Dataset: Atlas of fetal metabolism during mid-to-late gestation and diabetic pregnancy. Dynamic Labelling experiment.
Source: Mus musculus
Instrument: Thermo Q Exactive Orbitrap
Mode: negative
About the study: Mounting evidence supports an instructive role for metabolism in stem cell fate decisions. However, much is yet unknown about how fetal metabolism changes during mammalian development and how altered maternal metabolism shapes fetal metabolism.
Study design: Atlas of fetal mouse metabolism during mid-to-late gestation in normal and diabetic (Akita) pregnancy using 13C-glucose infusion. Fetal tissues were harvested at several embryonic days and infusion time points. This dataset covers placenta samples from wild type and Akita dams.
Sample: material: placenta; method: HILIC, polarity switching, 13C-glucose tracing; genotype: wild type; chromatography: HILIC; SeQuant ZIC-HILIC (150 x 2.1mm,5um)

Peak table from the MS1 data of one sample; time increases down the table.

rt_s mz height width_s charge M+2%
271 148.0420 5.1e6 15 - -
271 129.0177 4.2e6 19 1 1
271 191.0181 2.0e6 21 1 1
271 150.0378 2.1e5 15 - -
274 267.0722 4.3e6 28 1 1
274 113.0340 2.8e5 25 - -
277 202.1069 4.8e5 40 1 -
277 145.0601 2.5e5 30 - -
277 160.0962 2.2e5 31 1 -
280 94.9790 1.9e6 66 - -
280 184.0963 1.3e6 21 1 -
280 144.9737 3.2e5 43 - -
280 264.1075 2.5e5 21 1 -
283 203.0810 8.9e6 18 1 -
283 225.0630 5.3e5 18 1 -
283 320.1599 3.8e5 18 1 -
283 116.0491 2.9e5 18 - -
287 116.0699 1.9e7 15 1 -
287 178.0704 3.2e6 27 1 1
287 169.0966 2.7e6 30 1 -
287 152.9941 5.2e5 21 - -
287 196.0269 2.4e5 27 - -
287 763.4633 2.3e5 21 1 10
287 880.5418 2.2e5 21 1 13
290 151.0244 5.2e6 15 1 -
290 102.0544 4.7e5 34 - -
290 175.0708 4.2e5 21 1 -
290 253.0179 2.4e5 18 - -
296 94.9791 2.0e6 33 - -
296 105.0177 9.2e5 19 1 -
296 179.0545 5.8e5 22 1 -
296 149.0438 2.2e5 40 - -
298 168.0762 3.7e5 28 1 -
302 146.0806 6.1e5 19 1 -
305 136.0387 5.4e5 26 1 -
305 88.0388 3.7e5 51 - -
308 181.0273 6.8e5 26 1 4
308 154.0493 2.8e5 29 1 -
312 163.0597 1.7e6 24 1 -
312 300.0380 9.0e5 55 1 4
312 242.0769 2.1e5 24 1 -
315 243.0609 1.3e6 24 1 1
315 228.9304 3.3e5 24 - -
315 122.9659 2.1e5 34 - -
315 153.0290 2.0e5 24 - -
315 188.9377 2.0e5 27 - -
315 162.9587 1.8e5 27 - -
319 391.5694 1.9e5 17 2 -
322 270.9447 4.5e5 14 1 101
322 302.0053 2.0e5 17 - -
329 94.9791 1.6e6 26 - -
329 202.0470 2.8e5 16 1 -
332 180.0650 4.8e6 13 1 -
332 139.9829 3.3e5 16 - -
332 238.0238 2.1e5 16 - -
338 111.0184 7.0e5 23 1 -
338 287.0508 6.5e5 23 1 -
338 335.0481 4.2e5 13 - -
338 224.9781 2.8e5 16 - -
341 167.0194 2.2e7 16 1 1
341 135.0282 1.5e7 13 1 1
341 173.0075 1.7e6 44 1 1
341 92.9265 1.4e6 16 - -
341 210.9998 1.3e6 13 1 -
341 94.9235 9.9e5 16 - -
341 256.0580 6.6e5 23 1 33
341 246.0558 5.9e5 16 1 35
341 268.7997 4.5e5 13 - -
341 196.0634 3.3e5 16 1 -
341 295.0826 3.2e5 13 - -
341 294.9919 3.2e5 13 - -
341 149.0438 2.9e5 13 - -
341 239.0022 2.9e5 13 - -
341 270.7967 2.9e5 13 - -
341 75.0072 2.7e5 13 - -
341 117.0177 2.5e5 13 - -
341 266.8026 2.5e5 16 - -
341 168.0168 2.4e5 13 - -
341 96.9682 2.0e5 19 - -
341 124.0135 2.0e5 16 - -
341 150.8849 1.9e5 16 - -
341 152.8820 1.9e5 16 - -
345 226.9950 3.3e6 19 1 32
345 245.0419 2.2e6 16 1 2
345 145.0126 1.3e6 13 1 -
345 282.0831 8.8e5 19 1 -
345 208.9843 7.8e5 23 1 31
345 179.0545 7.5e5 19 1 -
345 99.0072 5.6e5 19 1 -
345 111.0072 4.3e5 26 1 -
345 226.0110 3.2e5 19 1 35
345 102.0181 2.2e5 35 - -
345 96.9205 2.0e5 16 - -
348 114.0544 3.3e6 22 1 -
351 101.0228 1.2e6 10 - -
351 151.0595 3.0e5 19 - -
358 173.0915 4.4e6 12 1 -
358 87.0071 4.7e5 12 - -
361 169.0966 8.6e5 18 1 -
361 141.0653 6.1e5 16 1 -
